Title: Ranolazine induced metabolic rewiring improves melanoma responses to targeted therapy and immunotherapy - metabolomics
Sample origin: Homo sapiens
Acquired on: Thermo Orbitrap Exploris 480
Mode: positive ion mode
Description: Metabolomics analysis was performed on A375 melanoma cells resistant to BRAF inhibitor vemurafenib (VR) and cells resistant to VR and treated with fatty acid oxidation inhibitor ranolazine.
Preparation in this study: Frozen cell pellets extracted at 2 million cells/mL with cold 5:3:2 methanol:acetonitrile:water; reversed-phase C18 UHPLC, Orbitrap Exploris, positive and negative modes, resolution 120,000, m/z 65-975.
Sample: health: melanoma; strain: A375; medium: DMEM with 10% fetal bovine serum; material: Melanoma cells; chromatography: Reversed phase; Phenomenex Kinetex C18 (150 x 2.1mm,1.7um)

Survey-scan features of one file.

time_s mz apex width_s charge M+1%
39 140.904 1.7e6 2 - -
39 490.652 1.6e6 1 - -
39 370.741 1.5e6 1 - -
39 258.865 1.5e6 2 - -
39 488.655 1.5e6 1 - -
39 396.764 1.4e6 1 - -
39 458.717 1.2e6 1 - -
39 434.691 1.2e6 1 - -
39 514.679 1.1e6 1 - -
39 376.732 1.1e6 1 - -
39 454.723 1.1e6 1 - -
39 492.649 1.1e6 1 - -
39 548.611 1.0e6 1 - -
39 272.795 1.0e6 1 - -
39 388.712 1.0e6 1 - -
39 265.112 1.0e6 1 - -
40 184.073 3.0e7 1 - -
40 142.948 7.6e6 4 - -
40 258.110 5.2e6 1 1 10
40 90.055 2.1e6 2 - -
40 147.076 1.4e6 1 - -
40 104.107 2.9e7 1 1 5
40 80.948 9.9e6 2 - -
40 137.071 9.1e6 1 1 7
40 148.060 8.9e6 1 1 5
40 192.024 4.0e6 1 1 5
40 214.006 2.0e6 1 - -
40 120.066 1.7e6 2 - -
40 271.965 1.3e6 2 - -
40 130.050 1.2e6 1 - -
40 311.983 1.2e6 1 - -
40 162.112 7.1e6 1 1 8
40 98.984 1.5e7 1 - -
41 132.077 3.4e7 1 1 4
41 332.562 1.4e6 1 - -
41 116.071 7.2e6 1 1 6
41 118.086 3.5e6 1 - -
41 204.123 1.3e7 1 1 9
41 184.073 7.3e6 4 - -
41 134.027 1.6e6 1 - -
42 308.091 5.6e7 1 1 11
42 132.102 3.6e7 1 1 7
42 330.073 2.2e7 1 1 11
42 182.081 9.8e6 1 1 10
42 352.055 9.1e6 1 1 12
42 148.043 7.5e6 1 - -
42 86.097 6.5e6 1 - -
42 374.037 5.2e6 1 1 9
42 170.081 4.4e6 1 - -
42 72.081 3.4e6 1 - -
42 344.059 2.0e6 1 - -
42 218.139 1.8e6 1 - -
42 450.032 1.8e6 1 - -
42 472.014 1.7e6 1 - -
42 493.996 1.7e6 1 - -
42 165.055 1.6e6 1 - -
42 215.016 1.4e6 1 - -
42 198.037 1.4e6 1 - -
42 166.053 1.3e6 1 - -
42 431.996 1.3e6 1 - -
42 119.090 1.1e6 1 - -
42 189.073 1.1e6 1 - -
42 222.889 4.4e6 1 - -
42 166.086 2.2e6 4 - -
42 80.948 9.3e6 2 - -
42 314.779 1.7e6 2 - -
42 338.806 1.6e6 2 - -
42 340.803 1.5e6 2 - -
42 398.762 1.2e6 2 - -
42 284.889 1.2e6 3 - -
42 456.720 1.1e6 2 - -
42 396.765 1.0e6 2 - -
43 342.847 1.4e6 2 - -
43 372.738 1.2e6 2 - -
43 320.866 1.1e6 3 - -
43 312.782 1.1e6 2 - -
43 316.776 1.1e6 2 - -
43 98.984 1.2e7 1 - -
43 98.984 1.5e7 1 - -
43 262.907 3.6e6 3 - -
44 98.984 1.8e7 1 - -
44 330.073 5.0e6 2 1 10
44 258.110 2.8e6 1 1 8
45 98.984 2.6e7 1 1 0
45 256.264 1.2e6 83 1 17
45 308.091 1.9e7 2 1 11
45 112.112 2.9e6 2 1 8
46 182.081 4.6e6 3 1 11
46 148.043 4.5e6 2 1 5
46 166.053 1.6e6 2 1 4
46 132.102 7.1e6 1 - -
46 166.086 2.5e6 3 1 10
46 220.118 1.6e6 3 1 10
46 159.113 1.5e6 8 - -
46 176.055 1.0e6 2 1 5
46 343.212 1.0e6 83 - -
46 98.984 1.4e7 1 - -
48 132.102 1.2e7 3 - -
49 159.113 1.5e6 2 - -
50 159.113 1.6e6 29 - -
51 308.091 7.7e6 3 1 10
52 86.097 2.1e6 3 1 5
53 132.102 1.5e7 6 1 0
56 182.081 2.1e6 7 1 10
60 132.102 1.2e7 3 - -
61 81.521 1.4e6 15 - -
62 90.526 1.9e6 15 - -
62 132.102 1.2e7 2 - -
64 81.521 1.6e6 2 - -
67 90.526 2.1e6 5 - -
70 98.512 2.0e6 9 - -
70 89.507 1.9e6 26 - -
70 90.526 2.0e6 7 - -
76 89.507 1.9e6 15 - -
78 81.521 1.7e6 14 - -
78 90.526 2.1e6 9 - -
79 81.521 1.7e6 16 - -
85 159.113 1.6e6 19 1 8
86 166.086 8.1e6 24 1 11
87 158.003 1.0e6 36 - -
91 98.512 2.0e6 24 - -
92 89.507 1.8e6 5 - -
92 158.003 1.2e6 12 - -
94 90.526 2.0e6 3 - -
97 81.521 1.5e6 2 - -
99 159.113 1.4e6 5 - -
101 80.050 1.7e6 5 - -
104 220.118 3.6e6 2 1 9
104 81.521 1.0e6 6 - -
104 80.050 2.4e6 3 - -
105 232.154 1.1e6 1 1 11
106 298.097 1.1e6 1 1 12
106 159.113 1.4e6 4 - -
106 80.050 4.0e6 4 - -
106 176.074 1.3e6 2 1 6
106 239.149 1.0e6 1 1 11
106 205.097 3.6e7 1 1 12
106 188.071 2.4e7 1 1 12
107 80.050 3.9e6 2 - -
109 293.100 7.2e6 2 1 14
109 165.076 2.2e6 1 1 6
109 563.210 1.9e6 1 1 27
109 159.113 1.4e6 17 - -
109 241.204 4.5e6 2 2 31
109 215.125 1.0e6 2 1 9
110 89.507 2.0e6 8 - -
111 342.264 6.0e6 1 1 21
111 80.050 4.8e6 1 - -
111 111.020 3.7e6 2 - -
111 425.215 2.0e6 15 1 21
112 112.018 1.6e6 4 - -
112 99.512 1.0e6 4 - -
112 111.020 4.0e6 3 - -
112 89.507 2.2e6 2 - -
112 172.133 2.5e6 81 1 9
113 80.050 6.1e6 1 - -
113 353.117 1.3e6 1 1 17
113 403.233 8.3e6 87 1 24
113 89.507 2.3e6 1 - -
113 137.133 1.0e6 2 1 12
114 246.243 2.0e6 1 1 14
114 202.217 1.3e6 1 1 13
114 80.050 7.2e6 1 - -
114 89.507 2.6e6 1 - -
114 115.075 1.1e6 3 1 6
114 565.367 1.1e7 2 1 35
114 110.020 5.1e6 2 - -
116 185.115 2.6e6 2 1 9
116 163.133 1.8e6 2 1 9
117 89.507 3.6e6 3 - -
118 89.507 3.8e6 2 - -
118 274.274 8.5e6 2 1 18
118 455.168 2.6e6 1 1 21
118 450.212 1.3e6 2 1 24
118 316.285 1.2e6 1 1 17
119 230.248 4.1e6 2 1 16
119 288.253 1.3e6 2 1 18
119 244.191 2.7e6 2 1 11
119 226.180 2.3e6 2 1 13
119 405.285 1.4e6 2 1 22
119 427.267 3.6e6 2 1 25
119 98.512 3.4e6 13 - -
119 272.258 2.6e6 2 1 17
119 387.274 1.4e6 2 1 22
120 110.020 8.4e6 4 - -
120 80.050 1.0e7 2 - -
120 89.507 4.2e6 2 - -
120 113.964 1.2e6 11 - -
121 165.076 2.8e7 1 1 7
121 755.247 1.4e6 3 1 39
121 147.065 1.2e7 2 1 6
121 235.097 7.2e6 2 1 14
121 271.118 5.0e6 2 1 16
121 183.086 2.8e6 2 - -
121 85.076 1.5e6 1 - -
121 107.049 1.3e6 2 - -
121 359.149 3.0e8 2 1 21
121 376.175 2.6e8 2 1 22
121 381.131 1.2e8 2 1 22
121 447.180 1.2e8 2 1 29
